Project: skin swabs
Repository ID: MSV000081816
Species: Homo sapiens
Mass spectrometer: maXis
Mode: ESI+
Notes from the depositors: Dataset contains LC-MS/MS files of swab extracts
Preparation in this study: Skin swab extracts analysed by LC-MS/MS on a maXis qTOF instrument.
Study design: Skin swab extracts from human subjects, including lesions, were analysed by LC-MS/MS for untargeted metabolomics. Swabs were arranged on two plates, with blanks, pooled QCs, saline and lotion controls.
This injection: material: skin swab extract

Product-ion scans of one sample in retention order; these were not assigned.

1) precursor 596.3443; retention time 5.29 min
ProductMz rel_int
516.386 999
517.391 277
596.346 67
518.390 56
593.382 40

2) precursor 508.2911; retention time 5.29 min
ProductMz rel_int
428.335 999
429.338 214
159.111 120
295.229 69
175.113 63
206.162 60
311.172 59
506.346 58
147.116 56
177.111 52
428.409 50
242.248 49
300.143 49
489.345 47
217.119 46
236.166 46
469.292 46
347.271 44
189.162 44
394.228 44
326.230 42
357.181 42

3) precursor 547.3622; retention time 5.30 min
ProductMz rel_int
450.377 999
451.375 389
391.099 323
213.238 292
89.060 273
529.425 246
545.339 227
188.135 220
235.169 212
467.144 205
271.209 200
103.069 179
527.003 171
472.355 169
538.996 164
456.239 162
99.045 159
277.189 154
509.253 152
425.152 145
437.235 145
542.870 142
211.063 140
275.165 138
214.175 135
452.378 130
485.285 116
545.258 116
528.184 106
545.410 99
531.277 97
450.321 94
281.162 92

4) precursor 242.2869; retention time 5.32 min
ProductMz rel_int
242.285 999
198.222 96
135.117 90
163.144 86
91.057 70
206.160 69
183.174 63
109.100 62
177.163 55

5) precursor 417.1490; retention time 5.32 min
ProductMz rel_int
119.083 999
211.929 628
415.211 543
359.211 441
314.269 439
113.964 413
117.109 379
270.242 365
358.306 314
154.991 294
337.234 289
379.752 266
315.181 260
376.116 255
402.316 252
120.084 243
229.944 243
137.094 238
220.157 238
395.158 224
394.110 221
196.019 209
252.936 209
388.211 201
151.096 195
161.119 192
327.207 192
282.159 190
193.915 187
192.952 181
273.144 175
143.016 167
369.247 167
376.213 167
394.419 164
414.147 164

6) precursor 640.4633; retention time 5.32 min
ProductMz rel_int
640.462 999
560.410 432
359.237 206
561.406 180
345.207 166
226.261 160
89.062 157
438.195 157
251.148 155
318.192 144
186.115 134
349.141 134
357.198 133
633.885 131
205.152 130
325.155 114
399.137 114
129.099 113
341.206 111
133.089 108
257.223 107
233.088 105
306.178 102
235.152 98
257.149 98
352.234 97
460.350 92
548.359 92
583.376 92
115.074 91
123.077 91
192.122 91
294.084 91
419.350 91
312.886 90
419.187 90

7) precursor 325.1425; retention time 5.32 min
ProductMz rel_int
325.143 999
279.229 270
229.195 229
281.158 214
187.150 186
247.243 178
259.205 176
177.124 171
268.257 171
209.095 165
238.116 163
267.225 161
299.156 161
309.250 156
219.115 150
142.933 144
291.984 135
305.147 135
289.180 129
173.134 126
205.126 124
323.218 122
262.193 99
263.126 86
287.198 66
261.213 51

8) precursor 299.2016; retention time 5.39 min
ProductMz rel_int
253.195 999
199.112 471
155.087 461
198.142 359
181.105 355
109.098 346
211.153 310
282.167 288
135.116 279
91.056 272
129.055 266
159.019 266
213.167 256
283.161 247
278.112 243
159.117 240
117.072 230
125.093 230
104.074 224
145.064 211
254.186 208
229.198 202
149.134 199
263.176 199
241.230 192
281.165 192
270.193 179
281.230 170
161.136 160
259.133 160
273.179 141
239.225 106
170.109 42

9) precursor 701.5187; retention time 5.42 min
ProductMz rel_int
684.498 999
490.381 880
402.320 839
491.377 479
226.216 453
403.316 453
446.346 389
578.425 363
270.241 320
549.802 317
361.254 311
621.414 305
665.479 302
179.118 293
231.159 276
231.942 273
359.281 270
273.129 264
346.189 256
284.921 247
358.290 244
512.346 241
285.246 238
314.275 226
535.398 224
497.308 221
536.397 218
303.151 215
621.267 215
115.076 212
372.278 212
699.410 212
309.210 209
685.480 206
273.240 200
229.137 197

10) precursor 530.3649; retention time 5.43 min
ProductMz rel_int
530.366 999
226.216 43
97.063 33
528.345 31
371.267 30
193.159 29
429.291 27
527.351 25
236.875 25
201.162 23
392.247 23
261.126 23
451.316 22
202.895 21
517.253 21
189.146 20
435.158 20
471.299 20
262.219 20
254.197 18
497.341 18
193.045 16
510.405 16
103.077 16
467.330 15
525.122 15
189.136 15
429.250 15
245.137 14
492.393 13
515.305 13
527.315 13
469.206 12
228.219 11
219.024 11

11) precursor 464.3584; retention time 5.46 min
ProductMz rel_int
226.215 999
133.086 581
227.218 545
464.364 541
383.280 480
181.085 476
191.176 385
147.117 370
427.252 370
99.084 356
175.085 349
318.136 330
411.163 323
282.188 309
423.191 291
239.142 280
89.062 276
441.044 254
347.193 251
396.197 251
425.266 243
424.136 236
115.110 225
295.167 222
339.183 222
356.199 222
278.148 218
448.326 218
447.122 214
303.142 211
425.197 211
301.051 207
421.198 196
180.095 189
260.169 189
354.261 185

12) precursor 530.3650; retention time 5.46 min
ProductMz rel_int
530.365 999
254.245 352
133.086 269
205.144 263
299.058 222
213.164 212
129.091 208
228.096 208
229.135 188
513.324 186
208.131 162
453.176 158
322.149 156
520.875 150
307.189 148
325.268 148
470.281 148
485.118 148
484.970 146
103.077 140
323.190 140
412.322 140
487.300 133
527.331 133
453.340 131
528.394 131
497.294 129
326.148 127
454.197 125
147.100 117
233.131 115
343.125 113
481.272 113
194.914 109
345.173 109
300.289 101

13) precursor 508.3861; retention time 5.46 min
ProductMz rel_int
133.087 999
226.220 475
459.337 455
143.085 432
238.142 387
340.239 354
184.120 341
383.264 337
189.149 318
309.234 314
444.320 295
254.249 291
501.750 288
383.220 282
147.167 275
287.266 272
156.066 262
321.235 259
371.273 259
103.077 249
279.215 242
281.169 239
301.220 239
145.122 236
341.216 223
195.122 220
312.254 220
414.331 220
206.137 210
431.315 210
453.159 210
210.137 206
117.057 203
225.161 203
255.156 203
247.204 200

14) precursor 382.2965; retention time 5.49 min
ProductMz rel_int
380.276 999
382.294 807
323.256 664
347.252 626
149.097 538
339.193 516
365.201 472
341.216 444
258.228 417
107.071 406
207.172 406
140.066 384
308.142 373
353.237 373
341.191 351
307.114 346
325.170 313
180.091 269
177.107 247
342.206 247
380.314 214

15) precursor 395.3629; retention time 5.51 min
ProductMz rel_int
395.361 999
377.358 272
297.239 71
197.202 65
393.227 47
379.311 46
147.047 44
180.173 44
317.271 43
198.198 40
331.232 39
83.074 36
212.158 35
163.150 35
355.141 32
270.190 32
393.126 32
318.276 31
312.172 31
378.361 30
335.233 29
151.100 28
159.119 26
393.183 26
315.149 26
337.176 26
355.187 25
229.973 24
375.176 24
393.269 23
301.220 22
307.125 22
393.290 22
335.200 21
207.146 20
353.227 19

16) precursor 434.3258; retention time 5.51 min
ProductMz rel_int
434.327 999
194.087 185
158.079 178
89.061 161
315.218 138
432.299 137
224.116 130
170.032 125
138.098 123
263.183 123
314.176 116
158.109 113
318.204 112
183.109 108
225.150 108
172.047 105
319.209 104
102.055 99
416.284 99
271.242 97
284.167 97
387.232 97
430.135 96
311.150 92
191.107 86
371.062 86
112.046 80
245.151 79
393.162 79
154.964 76
369.136 72
240.231 66
417.315 66
311.199 65
355.228 63
346.235 59

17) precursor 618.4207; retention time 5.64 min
ProductMz rel_int
618.420 999
616.457 42
175.098 29
502.293 24
558.027 21
109.076 20
341.210 20
300.257 19
89.075 18
101.070 18
320.181 17
377.194 17
416.937 16
165.019 15
369.944 14
261.138 14
311.943 14
147.101 14
230.085 14
333.948 13
329.953 13
235.156 13
348.108 13
485.296 13
283.169 12
429.234 12
375.191 12
171.174 12
280.214 11
359.149 11
560.327 11
207.102 11
212.119 11
319.168 11
537.408 11
616.254 11

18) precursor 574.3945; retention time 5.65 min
ProductMz rel_int
574.391 999
177.111 156
493.376 109
452.387 106
394.225 104
572.451 102
495.421 98
89.059 97
493.288 93
148.089 91
327.195 89
265.184 88
554.402 85
228.119 83
555.755 83
101.057 81
131.077 81
93.068 79
493.328 79
559.070 78
324.181 77
314.273 74
121.068 72
361.148 72
327.161 71
279.136 70
541.323 70
193.116 66
406.246 66
405.755 65
185.090 63
261.130 63
389.223 62
419.216 62
453.312 62
534.205 62

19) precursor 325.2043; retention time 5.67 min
ProductMz rel_int
99.119 999
113.134 993
275.141 746
310.233 603
289.218 513
277.221 487
137.129 474
323.259 467
128.151 428
323.196 422
111.112 389
262.222 389
269.228 376
240.107 344
306.213 344
85.103 318
241.141 285
309.233 123

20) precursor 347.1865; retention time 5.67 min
ProductMz rel_int
267.228 999
226.217 266
308.248 150
268.232 111
309.242 102
175.151 85
257.191 84
345.248 82
145.105 74
133.114 73
345.188 70
209.123 68
250.872 68
167.112 65
277.224 65
195.100 64
139.110 63
271.168 63
113.098 62
197.147 61
165.110 60
195.132 60
334.232 59
310.248 55
286.215 52
305.204 42
327.253 41

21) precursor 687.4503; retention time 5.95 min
ProductMz rel_int
319.227 999
605.421 218
320.229 203
561.398 79
606.430 72
273.222 45
255.211 42

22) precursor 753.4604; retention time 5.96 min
ProductMz rel_int
355.282 999
435.239 653
356.284 228
751.387 138
436.241 119

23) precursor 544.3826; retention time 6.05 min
ProductMz rel_int
544.381 999
465.379 94
466.377 71
501.238 43
283.176 24
466.420 21
524.400 21
239.147 18
90.060 18
291.229 17
473.353 16
500.350 16
542.434 16
525.404 15
463.286 14
422.379 14
283.145 14
433.974 14
177.103 14
506.364 13
541.256 13
131.070 12
542.180 12
494.315 12
425.318 11
401.305 11
175.100 11
217.164 11
541.860 10
124.996 10
542.274 10
97.065 10
542.357 10
375.227 10
504.423 10
284.181 10

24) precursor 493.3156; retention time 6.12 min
ProductMz rel_int
493.314 999
254.245 129
451.203 127
355.280 114
415.278 75
435.238 73
161.119 49
257.177 29
239.165 28
283.193 26
228.119 22
371.242 21
245.152 21
239.142 21
416.275 20
406.338 19
168.053 19
199.081 19
452.206 19
450.384 18
350.340 17
141.127 17
301.209 17
227.120 17
233.067 17
203.165 16
269.057 16
486.820 16
476.283 16
491.296 15
117.087 15
447.186 15
256.264 14
160.118 14
278.122 13
299.040 13

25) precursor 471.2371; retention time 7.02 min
ProductMz rel_int
471.237 999
469.324 82
353.254 64
453.335 58
429.289 56
103.076 56
138.093 56
345.242 54
455.337 47
425.340 47
116.066 46
260.164 46
325.213 46
132.090 45
425.295 44
125.133 43
427.343 43
142.937 42
147.098 42
235.150 41
455.311 41
281.193 40
133.086 39
263.191 39
391.336 38
135.078 36
391.120 36
373.189 35
355.287 34
387.188 34
328.241 33
175.145 33
177.113 33
217.156 32
391.275 32
434.399 32

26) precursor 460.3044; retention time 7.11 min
ProductMz rel_int
177.115 999
89.059 955
458.373 808
271.265 564
178.119 555
221.143 533
297.087 528
223.066 475
188.127 462
410.359 462
135.111 449
131.085 417
362.724 417
159.107 413
264.113 409
213.166 404
458.294 400
331.146 395
232.131 391
162.135 377
172.118 377
207.024 364
250.199 364
159.128 355
105.074 342
229.215 342
175.098 338
191.126 338
127.149 333
147.115 329
423.341 329
398.209 324
135.082 311
203.021 311
373.230 306
126.151 302

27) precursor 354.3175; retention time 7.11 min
ProductMz rel_int
331.299 999
354.312 622
101.043 456
228.120 374
314.293 335
99.062 304
338.339 302
295.279 297
127.092 271
195.114 271
313.303 257
167.146 220
219.107 220
332.304 218
89.038 208
339.282 208
117.075 204
263.247 192
285.265 190
95.032 185
283.242 180
131.087 175
80.946 124
103.054 119
330.240 98
349.310 75

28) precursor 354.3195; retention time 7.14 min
ProductMz rel_int
354.320 999
331.299 498
147.085 212
314.295 209
99.063 166
332.300 160
313.289 147
338.333 146
296.317 145
334.212 120
108.052 118
87.057 111
123.034 105
324.339 105
129.073 95
244.213 89
321.323 89
352.335 86
352.279 83
336.321 80
123.114 78
113.078 75
274.174 67
337.201 61
254.254 52
334.916 41
85.116 34

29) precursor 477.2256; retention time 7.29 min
ProductMz rel_int
477.226 999
283.178 178
279.065 153
133.086 69
389.174 44
284.180 39
280.065 35
457.365 29
177.112 25
420.211 24
89.058 24
235.168 16
173.138 15
459.377 14
260.247 14
390.179 12
439.354 12
239.174 12
127.109 11
91.058 11
470.327 11
150.134 10
350.108 10
470.831 10
134.090 10
283.141 10
317.164 10
284.217 10
416.356 10
313.213 10
111.113 10
441.343 9
127.069 9
281.066 9
189.141 9
344.812 9

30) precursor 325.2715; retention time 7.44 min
ProductMz rel_int
325.271 999
260.240 15
178.163 14
111.120 8
269.245 7
306.243 7
257.136 5
107.095 5

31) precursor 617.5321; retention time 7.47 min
ProductMz rel_int
617.528 999
599.513 193
615.409 127
273.242 119
259.242 103
147.103 99
600.504 93
229.217 91
401.306 81
373.227 80
373.307 71
473.349 71
247.227 70
107.083 68
189.167 67
287.244 66
313.293 66
255.218 65
205.141 61
314.293 61
99.084 61
313.174 59
336.329 59
268.188 57
163.154 57
329.195 56
164.002 55
164.149 55
420.209 53
93.069 53
185.188 53
224.168 53
260.279 52
455.326 51
614.865 50
217.158 49

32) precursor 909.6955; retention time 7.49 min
ProductMz rel_int
205.162 999
906.667 931
907.681 811
409.347 519
455.356 393
872.531 333
467.358 311
512.990 281
907.601 276
337.164 270
499.321 270
796.010 270
133.085 262
163.148 254
437.345 251
776.579 243
818.240 229
857.956 229
177.110 227
529.288 221
145.100 216
318.147 213
213.054 202
906.113 202
905.672 199
457.368 197
804.522 194
247.152 191
438.348 188
906.886 188
515.381 186
451.290 183
410.349 180
648.273 180
445.322 177
157.121 175

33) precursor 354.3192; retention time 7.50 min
ProductMz rel_int
354.316 999
331.306 554
332.313 181
313.299 171
117.075 123
129.069 87
147.083 76
77.004 70
149.103 67
111.063 65
336.317 65
314.290 63
89.061 60
101.047 59
115.057 59
125.077 58
121.101 55
295.311 52
135.080 51
100.062 45
125.099 36
82.020 31
216.032 28
157.103 25

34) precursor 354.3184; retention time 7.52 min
ProductMz rel_int
354.320 999
331.302 771
313.296 214
332.306 204
100.066 151
337.228 144
131.094 135
352.361 130
230.052 127
99.064 120
117.077 117
214.082 110
226.116 106
147.083 98
313.320 98
224.088 91
295.278 87
113.081 84
145.100 74
114.083 67
334.713 59
262.040 34

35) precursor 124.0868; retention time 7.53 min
ProductMz rel_int
124.088 999
115.965 107

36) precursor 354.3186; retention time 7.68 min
ProductMz rel_int
354.319 999
331.301 996
314.296 281
332.308 252
313.292 248
251.280 154
99.065 125
121.067 109
333.272 98
135.084 93
233.190 91
111.063 90
147.081 90
131.088 88
261.221 86
258.108 82
315.299 80
183.171 77
230.144 77
103.057 73
302.048 73
324.699 73
127.094 71
228.116 65
336.316 62
298.287 59
308.321 47
97.045 46
331.974 46
313.247 45

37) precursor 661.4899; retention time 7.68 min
ProductMz rel_int
661.485 999
659.451 67
562.349 53
147.083 50
83.051 46
201.015 45
161.117 44
133.090 42
317.305 42
177.114 42
296.145 39
341.221 37
206.149 37
466.137 36
189.164 36
541.447 35
591.352 35
286.080 35
276.193 33
415.960 33
463.274 32
443.211 32
151.095 31
231.208 31
307.256 31
473.349 31
370.274 30
423.259 30
654.963 30
515.390 30
259.201 29
321.230 29
351.234 29
631.428 29
175.133 29
493.323 29

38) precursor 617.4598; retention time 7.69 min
ProductMz rel_int
617.459 999
601.543 35
373.313 19
229.214 15
308.262 11
615.438 10
355.300 10
175.133 10
137.133 9
584.383 9
228.123 9
312.780 9
225.205 9
235.081 9
262.269 9
230.219 8
298.272 8
497.382 8
539.875 8
438.305 7
165.167 7
358.248 7
577.322 7
540.010 7
207.129 7
309.994 7
592.148 7
257.240 7
203.166 7
318.267 7
312.140 7
243.222 6
515.371 6
359.199 6
185.194 6
471.361 6

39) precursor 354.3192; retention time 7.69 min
ProductMz rel_int
354.314 999
331.299 604
313.289 426
332.309 310
101.043 224
79.023 159
85.063 145
165.111 143
278.120 137
155.142 126
157.088 114
131.090 108
154.102 108
258.225 108
97.042 107
111.070 104
341.049 104
147.085 102
295.125 102
295.276 101
314.296 101
313.322 89
104.058 88
102.042 86
286.264 75
299.216 73
350.299 73
265.237 69
331.336 38
153.190 32
330.667 29

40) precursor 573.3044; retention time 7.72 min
ProductMz rel_int
573.301 999
103.075 88
571.392 77
133.085 62
541.458 58
494.412 53
517.291 53
561.377 53
89.059 52
101.055 51
571.426 45
387.237 43
529.344 38
301.216 37
560.875 36
302.233 35
115.073 35
243.231 35
134.071 33
405.301 32
540.856 31
362.272 31
493.443 31
569.898 31
402.185 31
475.288 31
566.340 30
392.281 29
174.156 28
191.131 28
363.201 28
347.156 27
453.348 26
515.202 26
535.417 26
